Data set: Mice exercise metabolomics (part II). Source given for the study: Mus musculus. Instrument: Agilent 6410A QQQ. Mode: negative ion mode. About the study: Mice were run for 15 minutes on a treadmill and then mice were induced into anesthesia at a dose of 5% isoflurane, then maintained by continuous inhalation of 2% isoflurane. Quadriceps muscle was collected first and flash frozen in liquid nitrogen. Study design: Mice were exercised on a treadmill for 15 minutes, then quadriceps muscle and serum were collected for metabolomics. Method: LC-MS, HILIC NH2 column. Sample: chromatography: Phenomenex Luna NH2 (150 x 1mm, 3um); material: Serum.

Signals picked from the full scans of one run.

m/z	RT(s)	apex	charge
376.884	972	1.1e3	-
199.812	972	9.0e2	-
644.035	973	3.3e3	1
459.036	973	2.1e3	-
496.993	973	1.6e3	-
156.996	973	1.2e3	-
307.001	973	9.9e2	-
378.882	973	9.1e2	-
138.950	974	1.4e3	-
533.020	974	9.3e2	-
255.237	975	4.2e3	-
338.977	975	2.3e3	-
211.006	975	1.9e3	-
495.066	975	1.0e3	-
285.108	975	9.4e2	-
171.144	975	9.3e2	-
71.018	975	9.3e2	-
259.030	976	4.5e3	-
264.050	976	1.5e3	-
340.978	976	1.3e3	-
349.056	976	1.3e3	-
129.026	976	1.1e3	-
125.006	976	9.9e2	-
259.026	977	4.3e3	-
289.039	977	1.8e3	-
305.052	977	1.2e3	-
283.270	978	2.1e3	-
288.914	978	1.9e3	-
785.153	978	1.8e3	1
822.107	978	1.6e3	1
248.046	978	1.3e3	-
160.845	978	1.1e3	-
162.843	978	1.0e3	-
174.959	978	8.6e2	-
154.955	979	3.9e3	-
425.084	979	3.8e3	1
127.082	979	2.9e3	-
463.038	979	1.3e3	-
188.907	979	1.1e3	-
199.808	979	1.0e3	-
72.974	979	1.0e3	-
230.855	979	8.8e2	-
210.933	980	3.0e3	-
603.004	980	2.0e3	1
157.128	982	1.5e3	-
118.949	982	1.1e3	-
170.899	982	1.0e3	-
147.037	982	9.9e2	-
261.061	984	1.9e3	-
344.036	984	1.6e3	-
208.859	984	1.3e3	-
258.928	984	1.3e3	-
457.973	984	9.5e2	-
192.960	984	9.5e2	-
193.060	984	9.2e2	-
248.976	985	3.5e3	-
395.984	985	2.4e3	-
360.007	985	1.8e3	-
114.929	985	1.6e3	-
596.023	985	1.4e3	-
515.291	985	9.1e2	-
172.891	985	8.8e2	-
94.986	986	1.1e3	-
330.084	986	9.8e2	-
307.081	986	8.9e2	-
59.018	987	2.4e3	-
110.904	987	1.4e3	-
108.907	988	1.1e3	-
345.094	989	1.8e3	-
250.986	989	1.5e3	-
339.040	989	1.4e3	-
263.056	989	1.0e3	-
354.053	991	1.1e3	-
116.968	991	1.1e3	-
276.056	991	9.9e2	-
162.846	991	9.8e2	-
487.288	992	2.6e3	-
503.279	992	1.2e3	-
433.300	992	1.2e3	-
444.244	992	9.7e2	-
382.983	992	8.7e2	-
268.905	992	8.7e2	-
398.961	993	3.4e3	-
434.920	993	2.3e3	-
236.867	993	2.1e3	-
401.006	993	1.5e3	1
317.985	993	1.5e3	-
280.030	993	1.4e3	-
345.018	993	1.1e3	-
418.946	993	1.0e3	-
256.244	993	9.8e2	-
274.059	994	2.3e3	-
233.932	994	1.1e3	-
382.988	994	1.1e3	-
647.068	994	1.0e3	-
472.890	994	9.8e2	-
670.094	995	1.8e3	-
211.003	995	1.5e3	-
144.056	995	1.4e3	-
685.113	995	1.3e3	-
